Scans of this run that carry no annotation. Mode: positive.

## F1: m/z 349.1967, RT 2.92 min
210.121|94.8
222.928|98.7
229.939|82.9
231.944|100.0
238.928|81.6
263.968|82.9
265.107|92.1
299.903|88.2
303.186|80.3
306.878|84.2

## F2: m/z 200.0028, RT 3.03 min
101.952|20.8
115.052|21.4
115.962|19.8
122.947|31.2
138.953|52.6
140.959|100.0
156.966|34.7
158.970|31.2
176.977|40.6
188.978|23.0

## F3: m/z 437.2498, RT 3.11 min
139.008|100.0
219.052|81.1
239.186|82.5
247.973|74.3
268.883|83.8
308.903|87.9
342.341|73.0
355.361|75.7
374.375|87.9
377.188|73.0

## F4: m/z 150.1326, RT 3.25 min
93.067|10.3
94.082|7.3
106.064|8.3
112.898|6.6
120.080|26.1
121.087|7.7
134.096|56.5
134.944|6.9
135.104|100.0
136.109|16.7

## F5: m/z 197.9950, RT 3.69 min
116.928|19.9
119.018|20.5
122.946|36.7
138.950|56.3
140.959|100.0
143.944|21.2
156.959|37.4
158.969|33.1
168.964|22.2
176.979|62.6

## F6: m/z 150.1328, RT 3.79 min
90.901|6.2
106.062|14.8
117.052|6.3
120.082|26.8
121.087|6.6
133.087|6.4
134.096|69.2
135.103|100.0
136.108|6.4
148.113|7.2

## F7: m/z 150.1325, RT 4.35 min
104.008|4.9
106.066|7.2
107.076|6.7
118.067|6.5
119.070|8.5
120.080|18.9
122.098|5.0
134.096|47.0
135.104|100.0
136.104|11.9

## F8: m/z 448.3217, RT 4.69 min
130.049|23.1
158.081|34.1
199.148|35.5
209.132|51.7
213.162|19.7
227.143|21.7
319.242|26.8
320.238|19.7
337.253|100.0
412.285|31.8

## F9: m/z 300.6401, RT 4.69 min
155.048|40.1
185.915|37.6
199.071|49.0
221.111|37.6
226.122|39.6
231.152|34.6
235.125|85.6
243.114|48.0
244.134|100.0
253.135|90.6

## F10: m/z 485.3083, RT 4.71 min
199.146|8.1
211.132|8.5
319.244|11.6
337.252|13.8
407.879|9.2
411.185|10.4
412.285|100.0
413.284|24.9
430.296|29.9
485.310|11.4

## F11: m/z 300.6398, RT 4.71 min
149.024|29.1
173.016|27.5
229.128|29.1
233.064|27.5
241.198|28.3
244.131|48.8
252.140|27.1
253.138|100.0
261.069|29.5
262.141|50.0

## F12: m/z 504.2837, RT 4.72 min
120.993|55.1
123.039|63.3
155.070|79.6
158.083|84.7
285.952|56.1
301.142|65.3
304.029|80.6
456.040|68.4
483.239|56.1
502.452|100.0

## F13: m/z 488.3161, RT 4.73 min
149.062|27.7
202.050|22.5
205.122|22.5
234.074|28.1
291.185|22.5
330.981|24.9
350.870|23.3
368.786|30.1
385.208|29.3
413.266|100.0

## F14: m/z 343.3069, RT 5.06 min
137.056|18.8
148.066|20.5
165.122|17.7
183.178|18.3
197.065|17.4
240.233|100.0
241.232|19.1
276.922|18.3
280.890|19.1
284.907|19.1

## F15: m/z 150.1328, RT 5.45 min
91.057|5.4
93.058|3.7
117.057|3.8
118.069|3.7
120.080|13.6
121.085|4.2
122.104|4.6
134.096|64.6
135.104|100.0
136.107|16.3

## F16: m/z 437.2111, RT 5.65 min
93.068|82.2
111.082|70.8
129.052|82.2
162.998|70.8
201.166|83.5
321.200|96.2
329.185|70.8
343.116|79.8
346.360|82.2
420.810|100.0

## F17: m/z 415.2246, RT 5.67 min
107.086|8.5
117.070|5.2
119.085|100.0
120.087|14.6
129.061|4.7
133.070|4.6
135.081|15.5
229.044|5.5
232.096|4.6
358.890|4.7

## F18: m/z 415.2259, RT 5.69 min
107.084|9.2
119.085|100.0
120.089|17.1
129.054|9.0
134.067|9.8
135.079|40.6
157.104|9.0
307.011|11.7
352.879|10.0
393.368|10.6

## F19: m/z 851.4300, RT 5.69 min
431.256|14.2
437.193|100.0
437.248|11.5
438.202|47.3
471.931|11.7
534.272|11.9
674.742|11.0
690.732|10.4
735.227|14.4
849.445|11.9

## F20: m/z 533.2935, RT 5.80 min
169.089|100.0
235.083|78.6
300.921|84.3
343.831|91.5
366.924|84.3
370.183|78.6
395.325|92.9
416.299|78.6
438.069|84.3
474.300|88.6

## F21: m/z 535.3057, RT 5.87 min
119.081|77.7
123.038|67.8
163.069|68.9
211.062|80.0
303.200|74.4
304.967|100.0
332.667|76.7
409.190|88.9
436.899|67.8
489.344|78.9

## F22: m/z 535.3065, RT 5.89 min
123.040|73.1
132.102|71.8
191.003|71.8
195.101|73.1
207.131|73.1
262.922|75.6
323.114|73.1
423.333|100.0
439.370|82.1
449.232|76.9

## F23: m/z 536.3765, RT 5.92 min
104.106|100.0
105.111|9.8
131.089|11.2
132.100|57.1
159.123|10.7
201.168|9.2
252.141|9.2
375.204|9.8
448.855|9.6
496.816|8.9

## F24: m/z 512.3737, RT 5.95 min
104.105|100.0
104.122|46.7
105.101|38.2
159.023|37.5
196.989|45.4
222.121|37.5
310.921|36.2
352.972|40.1
361.900|42.1
373.405|50.0

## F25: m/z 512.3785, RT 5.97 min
104.107|100.0
132.103|42.5
171.118|22.6
181.124|21.4
225.103|23.8
267.198|25.0
268.009|21.8
279.148|25.4
312.105|23.8
381.191|22.2

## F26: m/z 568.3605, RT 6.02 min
104.112|10.5
133.096|9.8
184.072|100.0
227.030|11.9
236.106|10.7
302.027|10.2
348.883|13.1
373.233|10.4
383.207|10.5
393.976|10.9

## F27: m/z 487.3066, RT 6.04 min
173.027|86.6
294.889|97.0
313.834|100.0
323.869|95.5
337.904|88.0
354.103|89.6
362.973|88.0
408.285|86.6
428.853|89.6
429.843|97.0

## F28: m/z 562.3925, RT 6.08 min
104.106|100.0
132.100|46.3
133.103|19.1
178.109|23.1
179.114|22.2
195.101|11.3
237.031|11.3
252.046|11.6
339.135|10.5
439.353|12.1

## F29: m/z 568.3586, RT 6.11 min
104.106|29.4
105.109|16.8
125.001|34.9
184.073|100.0
195.947|17.0
275.192|17.3
291.155|18.1
363.133|17.0
386.878|16.8
566.413|16.8

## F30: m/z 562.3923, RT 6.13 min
104.108|100.0
132.102|71.0
222.157|58.7
367.164|48.2
405.226|52.6
414.371|62.2
417.285|52.6
426.101|46.5
479.209|45.6
559.349|48.2

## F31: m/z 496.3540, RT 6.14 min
95.083|11.3
184.074|100.0
226.964|11.7
295.108|12.4
313.277|12.2
331.271|14.1
357.206|11.5
404.794|12.0
410.858|12.6
412.878|11.3

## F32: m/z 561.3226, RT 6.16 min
104.106|100.0
105.110|8.8
107.079|8.5
132.102|49.4
209.127|8.2
252.149|9.1
334.165|7.9
341.160|8.8
347.895|8.5
554.441|10.5

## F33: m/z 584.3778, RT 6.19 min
163.036|19.9
323.794|17.1
413.032|16.5
425.257|14.2
450.823|16.3
482.255|15.2
525.281|100.0
526.290|36.2
527.290|24.7
529.081|15.2

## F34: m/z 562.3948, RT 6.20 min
104.107|100.0
105.107|7.1
132.102|48.6
134.113|3.4
159.116|3.8
178.112|4.2
373.999|3.7
386.025|3.8
447.243|3.9
496.036|3.4

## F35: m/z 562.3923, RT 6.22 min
104.106|100.0
132.101|44.2
133.101|18.4
224.972|17.0
263.025|13.9
314.945|13.9
341.193|14.7
354.879|14.2
380.240|13.7
500.029|16.8

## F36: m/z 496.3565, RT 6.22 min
104.107|62.0
184.073|100.0
185.076|29.0
194.021|14.5
197.074|13.7
217.078|14.3
279.161|14.1
313.274|23.1
340.363|14.1
478.337|21.3

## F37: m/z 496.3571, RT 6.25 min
104.104|28.4
124.997|13.0
149.131|12.5
184.073|100.0
185.076|13.4
199.043|13.0
209.155|12.5
228.914|14.6
271.045|13.2
393.182|13.8

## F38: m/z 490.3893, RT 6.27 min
94.019|18.0
104.107|100.0
132.100|60.7
178.107|18.3
179.114|18.5
238.062|20.2
252.147|23.4
364.872|18.0
375.721|16.9
441.860|17.4

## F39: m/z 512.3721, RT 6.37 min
90.974|14.8
97.069|15.7
220.934|15.1
284.310|16.4
353.112|13.2
354.268|14.8
356.854|13.2
453.283|100.0
454.283|38.6
455.282|29.2

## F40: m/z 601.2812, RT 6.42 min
135.002|59.2
199.034|63.2
292.914|57.9
313.203|72.4
338.937|60.5
350.163|64.5
357.199|65.8
454.308|64.5
485.368|100.0
547.486|86.8

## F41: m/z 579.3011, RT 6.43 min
135.111|11.8
195.087|12.9
249.002|14.6
263.193|12.0
325.078|13.4
341.046|17.4
353.265|100.0
354.274|53.8
375.872|11.1
533.334|11.5

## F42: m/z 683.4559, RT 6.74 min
279.165|84.2
372.937|94.7
424.824|87.7
466.813|86.0
488.239|84.2
559.909|87.7
643.141|84.2
655.076|91.2
667.184|89.5
681.359|100.0

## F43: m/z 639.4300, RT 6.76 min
221.149|72.6
335.217|71.2
358.035|93.2
417.225|76.7
477.847|80.9
509.333|74.0
569.339|100.0
583.213|98.7
590.827|82.2
637.415|85.0

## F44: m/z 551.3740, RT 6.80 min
107.969|66.3
270.318|59.0
288.919|68.4
291.169|63.1
292.233|67.4
321.171|100.0
327.105|57.9
335.126|93.7
352.936|86.3
439.232|62.1

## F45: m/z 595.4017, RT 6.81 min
107.964|97.4
177.090|79.2
263.206|76.6
291.116|83.1
311.164|89.6
333.172|87.0
335.224|85.7
351.203|100.0
418.865|85.7
593.321|84.4

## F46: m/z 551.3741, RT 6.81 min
107.969|79.0
185.102|77.8
271.310|83.9
317.189|86.4
363.258|72.8
371.160|96.3
394.897|72.8
396.203|76.6
473.337|100.0
516.255|74.1

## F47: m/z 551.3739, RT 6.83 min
141.091|71.8
184.956|78.2
211.143|89.7
270.312|100.0
278.142|96.1
319.120|71.8
350.207|73.0
444.906|70.5
475.240|73.0
529.008|88.4

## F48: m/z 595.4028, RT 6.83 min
226.111|76.8
270.288|97.0
272.317|100.0
302.144|88.4
324.887|78.2
342.927|89.8
346.927|79.7
367.248|81.1
410.814|78.2
593.388|95.6

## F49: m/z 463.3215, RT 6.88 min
125.052|74.4
158.965|70.8
242.925|70.8
249.172|70.8
252.913|72.0
325.170|67.1
361.223|69.5
362.783|100.0
378.348|72.0
442.302|79.3

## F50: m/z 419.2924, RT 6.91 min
121.098|39.2
142.058|40.0
170.058|64.6
195.059|50.0
271.110|47.7
303.147|100.0
309.123|45.4
331.231|40.8
341.241|45.4
361.216|43.8

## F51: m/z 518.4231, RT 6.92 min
104.106|100.0
107.964|20.7
132.101|31.1
135.001|21.1
239.143|21.4
266.889|21.4
293.142|19.1
342.131|20.7
352.868|21.1
364.879|19.7

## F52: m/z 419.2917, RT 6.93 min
111.046|60.2
135.004|100.0
155.070|72.5
210.944|57.2
256.912|72.5
291.243|58.2
293.134|88.8
347.256|66.3
353.253|57.2
417.196|68.4

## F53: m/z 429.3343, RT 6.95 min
151.040|35.6
201.160|31.9
238.876|36.9
261.126|38.1
289.904|42.5
295.108|35.0
311.295|100.0
312.309|31.9
337.315|31.9
394.308|33.8

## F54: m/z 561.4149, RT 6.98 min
199.146|92.6
247.168|82.3
251.123|86.8
313.224|88.2
342.160|100.0
381.214|100.0
396.274|83.8
409.890|95.6
558.318|100.0
559.395|83.8

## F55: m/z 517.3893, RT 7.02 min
103.038|77.8
206.988|90.4
213.105|93.6
265.049|96.8
280.156|93.6
349.269|85.7
377.258|88.9
381.304|98.4
382.891|100.0
387.148|88.9

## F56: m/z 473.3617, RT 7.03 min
138.022|64.4
151.152|60.3
208.074|85.0
236.988|68.5
301.142|100.0
320.162|61.7
332.261|67.1
347.145|65.8
359.257|67.1
415.251|61.7

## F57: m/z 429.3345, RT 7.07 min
140.956|85.9
173.132|90.1
173.169|61.9
241.217|61.9
259.061|61.9
259.167|61.9
280.864|100.0
296.146|73.3
320.879|64.8
427.200|71.8

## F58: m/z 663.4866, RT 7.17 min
158.965|100.0
278.164|79.4
301.929|73.5
350.173|76.5
352.867|97.1
405.174|83.8
421.254|77.9
461.179|82.3
543.371|89.7
607.387|82.3

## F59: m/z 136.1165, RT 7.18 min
91.051|20.8
104.053|13.1
104.110|9.3
106.064|28.8
107.075|5.1
116.932|11.2
118.077|18.5
120.079|91.4
120.095|18.2
121.088|100.0

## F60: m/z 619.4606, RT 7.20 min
107.968|72.3
184.075|72.3
235.101|69.2
313.178|92.3
351.243|100.0
357.229|90.8
368.874|84.6
377.169|70.8
447.306|72.3
516.906|72.3

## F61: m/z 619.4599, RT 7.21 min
157.107|88.4
165.097|100.0
262.928|75.4
288.927|95.7
311.202|79.7
366.055|97.1
387.987|97.1
427.433|75.4
440.768|84.1
617.404|79.7

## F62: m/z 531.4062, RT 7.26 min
153.064|100.0
171.126|79.7
226.943|73.9
262.928|71.0
352.872|75.4
361.235|78.3
364.089|95.7
377.169|75.4
457.171|72.5
473.332|85.5

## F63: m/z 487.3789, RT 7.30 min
119.087|58.0
197.076|67.9
225.073|61.7
249.080|64.2
271.093|74.1
287.128|66.7
418.200|74.1
484.218|64.2
484.656|58.0
485.279|100.0

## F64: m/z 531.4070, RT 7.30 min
193.126|71.9
197.076|100.0
290.934|73.4
301.134|79.7
335.263|82.8
379.836|75.0
414.833|82.8
416.155|79.7
529.222|79.7
529.334|82.8

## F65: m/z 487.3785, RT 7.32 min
278.892|77.2
293.118|68.4
327.212|74.7
330.887|67.1
368.204|68.4
374.884|73.4
376.362|76.0
379.282|77.2
381.436|100.0
401.290|83.6

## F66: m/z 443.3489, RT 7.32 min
123.075|68.3
171.006|67.1
181.079|70.7
214.919|80.5
315.129|70.7
352.860|100.0
385.193|80.5
387.269|69.5
429.794|74.4
441.215|68.3

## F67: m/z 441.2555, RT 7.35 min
107.964|100.0
135.011|79.7
139.112|95.7
213.905|85.5
242.051|84.1
254.109|82.6
258.894|92.8
301.881|85.5
339.237|98.5
345.242|85.5

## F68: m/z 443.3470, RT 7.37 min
141.090|100.0
181.122|80.9
206.887|64.3
220.933|63.1
271.838|66.6
313.104|59.5
320.860|60.7
325.307|63.1
385.170|69.0
404.221|66.6

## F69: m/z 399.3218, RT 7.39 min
99.083|73.6
150.129|86.1
162.067|100.0
179.180|75.0
200.948|86.1
202.222|86.1
217.098|83.3
266.896|83.3
276.908|75.0
287.118|83.3

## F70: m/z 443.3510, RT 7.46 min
104.101|79.7
232.144|82.6
256.131|100.0
271.152|89.8
311.230|85.5
323.257|98.5
326.917|94.2
331.093|79.7
332.112|94.2
334.244|88.4

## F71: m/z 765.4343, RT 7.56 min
135.011|13.5
179.100|12.2
219.121|13.8
252.143|12.2
549.349|16.6
579.805|12.9
593.316|14.3
635.326|13.8
653.349|100.0
654.347|33.2

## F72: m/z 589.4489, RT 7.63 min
123.040|82.6
240.963|95.2
254.957|95.2
283.113|80.9
320.964|87.3
323.189|79.3
399.256|90.4
405.335|84.1
408.676|100.0
587.822|80.9

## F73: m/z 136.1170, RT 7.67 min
94.063|12.1
106.063|25.9
106.091|18.9
107.873|6.2
120.081|56.3
121.088|100.0
121.953|3.7
122.091|29.9
132.077|17.7
134.094|28.7

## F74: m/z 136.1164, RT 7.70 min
106.061|46.3
116.930|10.5
118.060|11.3
120.076|93.8
121.088|100.0
122.090|18.7
134.093|39.7
136.113|37.7

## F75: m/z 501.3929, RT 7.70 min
152.948|64.0
158.960|100.0
164.924|51.0
194.937|43.0
313.122|44.0
318.906|52.0
328.913|45.0
434.186|51.0
440.295|48.0
451.216|52.0

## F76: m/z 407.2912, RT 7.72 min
109.100|37.3
169.050|40.0
225.913|44.7
242.919|52.7
274.146|38.0
281.169|100.0
282.186|45.3
295.154|37.3
298.237|42.7
317.167|41.3

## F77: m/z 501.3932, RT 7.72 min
124.051|80.3
195.137|84.8
245.089|83.3
354.848|100.0
363.216|78.8
384.899|78.8
391.255|92.4
404.277|89.4
443.245|92.4
497.144|87.8

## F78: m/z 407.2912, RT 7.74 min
109.103|21.4
135.004|26.1
137.054|22.5
149.026|21.1
165.053|20.4
169.047|25.7
281.177|35.4
295.153|100.0
296.155|35.4
297.153|36.8

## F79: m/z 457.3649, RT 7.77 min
151.118|100.0
180.991|65.7
183.064|58.6
208.928|97.2
237.104|72.8
288.127|65.7
295.193|65.7
301.069|58.6
313.207|58.6
331.219|60.0

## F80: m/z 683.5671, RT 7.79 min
107.968|15.0
319.187|19.8
353.263|100.0
354.271|27.3
360.278|14.8
376.905|15.0
392.882|15.9
394.880|14.8
452.823|15.0
579.263|16.7

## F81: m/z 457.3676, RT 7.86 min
140.958|100.0
210.911|54.4
230.932|63.3
254.083|56.7
259.871|53.3
267.084|54.4
293.063|58.9
322.859|57.8
363.238|62.2
373.209|51.1

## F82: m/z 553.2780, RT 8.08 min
171.100|71.6
209.075|85.1
220.936|68.6
225.154|100.0
240.941|98.5
249.162|68.6
251.131|70.1
318.903|77.6
408.285|73.1
449.219|82.0

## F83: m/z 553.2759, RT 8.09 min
181.087|74.0
213.958|66.2
262.920|100.0
267.114|76.6
304.255|67.5
349.228|68.8
371.812|92.2
372.899|70.1
408.888|71.4
420.246|74.0

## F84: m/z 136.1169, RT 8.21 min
93.056|15.4
106.068|35.4
107.069|11.1
117.072|11.4
118.065|16.6
119.070|12.9
120.079|46.6
121.088|100.0
122.090|42.3
134.095|30.9

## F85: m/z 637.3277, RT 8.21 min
147.106|14.0
226.952|35.1
238.919|18.9
278.833|13.3
348.163|15.0
382.873|13.3
455.106|15.5
525.183|26.8
581.246|100.0
582.244|32.7

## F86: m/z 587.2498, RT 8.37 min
242.947|53.3
257.132|54.1
311.174|52.4
318.352|54.9
469.236|51.6
511.215|71.8
527.220|62.1
543.232|73.4
544.235|100.0
574.287|53.3

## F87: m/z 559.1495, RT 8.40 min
144.934|67.6
174.091|75.7
200.951|100.0
201.103|70.3
213.050|81.1
240.965|98.6
271.116|73.0
300.884|74.3
319.219|90.6
376.334|71.6

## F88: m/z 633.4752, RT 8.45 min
129.057|35.9
131.087|18.9
143.105|21.9
226.949|100.0
267.221|20.7
285.221|22.8
331.223|27.0
359.254|23.1
374.249|19.2
631.450|18.9

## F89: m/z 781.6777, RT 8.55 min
107.966|16.8
288.932|20.4
375.863|17.5
423.346|100.0
424.869|17.5
440.880|28.8
578.808|18.1
673.102|18.4
692.824|17.8
779.957|17.5

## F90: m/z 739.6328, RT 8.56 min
158.983|12.0
181.090|12.0
215.077|14.0
352.834|15.8
378.066|14.5
381.300|100.0
382.294|23.1
385.087|11.3
649.150|13.1
723.369|14.9

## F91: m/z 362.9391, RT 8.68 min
90.974|25.4
149.027|20.3
158.964|100.0
225.908|26.3
226.953|39.8
304.273|18.6
320.897|14.4
332.128|18.6
360.374|21.6
361.246|19.9

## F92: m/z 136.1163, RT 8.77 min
91.057|4.6
106.064|21.6
107.067|4.8
117.057|5.0
119.074|6.0
120.080|31.8
121.088|100.0
121.930|5.1
121.967|4.6
134.096|18.5

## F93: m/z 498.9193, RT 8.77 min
109.105|19.0
158.959|41.5
158.983|17.7
226.951|100.0
253.152|19.0
294.942|40.5
304.998|20.4
430.203|18.4
480.317|19.4
497.207|20.1

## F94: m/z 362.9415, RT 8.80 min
90.983|20.6
149.020|26.5
158.963|100.0
161.014|28.7
172.109|27.4
226.956|62.8
230.060|19.3
249.183|26.9
320.262|25.6
361.227|48.0

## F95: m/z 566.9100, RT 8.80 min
137.124|13.3
158.965|53.6
226.950|100.0
248.920|13.9
295.159|12.8
343.189|12.8
419.296|13.1
425.185|15.2
564.415|13.6
565.349|17.6

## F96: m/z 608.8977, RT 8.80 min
184.888|17.6
200.950|100.0
226.950|26.6
242.941|20.9
248.136|18.6
249.159|20.9
269.066|24.3
336.931|22.9
337.852|18.3
339.116|17.9

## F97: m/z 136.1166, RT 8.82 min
106.063|32.3
107.067|8.3
107.085|6.7
114.949|7.9
119.067|6.0
120.082|36.5
121.088|100.0
122.091|16.6
123.101|8.8
134.096|21.1

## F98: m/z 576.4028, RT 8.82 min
111.048|80.3
135.011|71.8
200.954|84.5
216.922|71.8
217.080|77.5
226.946|90.2
372.878|77.5
441.243|100.0
517.444|80.3
574.458|84.5

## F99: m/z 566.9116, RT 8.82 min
135.004|13.9
158.965|21.1
206.910|14.4
226.950|100.0
237.104|12.6
270.982|13.9
278.144|16.6
310.324|13.4
455.283|15.5
458.840|13.1

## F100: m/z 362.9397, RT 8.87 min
158.965|100.0
226.955|69.4
249.179|24.1
253.169|24.1
254.050|22.6
267.274|25.1
300.884|24.1
317.246|22.6
322.875|22.6
361.236|27.1

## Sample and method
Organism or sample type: Acropora yongei
Instrument: maXis
Run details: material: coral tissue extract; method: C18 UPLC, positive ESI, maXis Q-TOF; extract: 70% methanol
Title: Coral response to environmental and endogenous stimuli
